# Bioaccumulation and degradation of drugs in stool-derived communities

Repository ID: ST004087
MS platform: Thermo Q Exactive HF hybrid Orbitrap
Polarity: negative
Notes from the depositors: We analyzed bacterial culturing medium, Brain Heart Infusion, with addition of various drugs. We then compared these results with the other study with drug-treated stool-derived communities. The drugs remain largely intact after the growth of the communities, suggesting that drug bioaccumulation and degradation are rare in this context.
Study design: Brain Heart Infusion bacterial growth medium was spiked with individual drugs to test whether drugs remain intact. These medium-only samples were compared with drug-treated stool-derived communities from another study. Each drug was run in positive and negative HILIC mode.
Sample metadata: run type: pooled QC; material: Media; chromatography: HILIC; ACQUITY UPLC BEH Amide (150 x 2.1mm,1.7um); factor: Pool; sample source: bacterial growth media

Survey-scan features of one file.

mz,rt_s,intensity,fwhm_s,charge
475.131,172,2.5e5,2,-
557.258,172,2.3e5,2,-
320.146,172,2.2e5,2,-
168.042,172,2.2e5,3,-
311.038,172,2.1e5,2,-
533.137,172,2.1e5,2,-
618.237,172,1.8e5,2,-
166.965,172,1.7e5,3,-
416.252,172,1.7e5,3,-
403.184,173,1.3e6,6,-
433.194,173,9.1e5,2,-
722.302,173,6.1e5,2,1
419.179,173,4.6e5,3,-
167.997,173,3.4e5,2,-
414.200,173,3.3e5,3,-
276.139,173,2.7e5,2,-
396.189,173,2.3e5,2,-
373.221,173,2.3e5,4,-
547.200,173,1.1e6,1,-
323.029,173,8.6e5,3,-
304.115,173,7.7e5,2,-
544.226,173,4.5e5,4,-
329.147,173,3.9e5,3,-
460.205,173,3.7e5,5,-
587.268,173,3.3e5,2,-
447.174,173,2.7e5,5,-
348.141,173,2.7e5,2,-
487.216,173,2.1e5,5,-
375.152,173,1.9e5,3,-
422.178,173,1.6e5,2,-
395.131,173,1.5e5,3,-
412.257,173,1.4e5,3,-
246.109,174,7.3e5,2,-
253.131,174,6.3e5,2,-
473.091,174,6.2e5,2,-
178.072,174,5.1e5,2,-
206.067,174,2.9e5,2,-
343.162,174,2.9e5,3,-
547.289,174,1.8e5,2,-
253.056,174,1.4e5,3,-
115.003,174,9.0e5,2,-
161.056,174,8.7e5,3,-
191.030,174,8.5e5,5,-
114.019,174,5.2e5,2,-
537.063,174,5.0e5,2,-
677.338,174,3.4e5,2,-
236.023,174,3.1e5,2,-
405.071,174,2.6e5,3,-
198.991,174,2.1e5,2,-
189.051,175,5.3e5,3,-
373.065,175,4.4e5,2,-
415.123,175,3.9e5,2,-
371.157,175,3.6e5,4,-
301.044,175,3.6e5,2,-
133.027,175,3.0e5,2,-
543.242,175,2.3e5,2,-
279.018,175,1.6e5,3,-
322.045,175,1.4e6,2,-
483.294,175,1.1e6,3,1
202.083,175,7.1e5,3,-
158.925,175,5.0e5,2,-
443.632,175,4.9e5,2,-
257.126,175,4.5e5,4,-
197.895,175,4.2e5,2,-
308.162,175,4.1e5,3,-
264.147,175,3.7e5,2,-
185.056,175,3.7e5,3,-
178.940,175,3.7e5,2,-
210.962,175,3.4e5,2,-
355.103,175,3.0e5,2,-
310.152,175,2.4e5,2,-
543.690,175,2.2e5,4,-
443.192,175,1.8e5,2,-
277.033,175,1.7e5,2,-
329.194,175,1.6e5,3,-
198.893,175,1.5e5,2,-
617.243,175,1.4e5,3,-
325.035,175,1.4e5,2,-
196.950,175,1.2e6,2,-
303.131,175,7.7e5,2,-
342.143,175,6.6e5,2,-
559.237,175,3.9e5,4,-
420.022,175,3.7e5,2,-
164.956,175,3.5e5,3,-
257.114,175,3.5e5,2,-
216.928,175,3.0e5,2,-
204.015,175,2.9e5,2,-
178.884,175,2.8e5,2,-
97.238,175,2.6e5,2,-
96.701,175,2.2e5,2,-
412.883,175,2.2e5,2,-
238.002,175,1.9e5,2,-
460.028,176,5.1e5,2,-
401.108,176,4.0e5,2,-
301.188,176,3.2e5,5,-
376.136,176,3.0e5,2,-
412.112,176,3.0e5,2,-
85.029,176,2.9e5,2,-
331.055,176,2.3e5,2,-
203.019,176,1.3e5,2,-
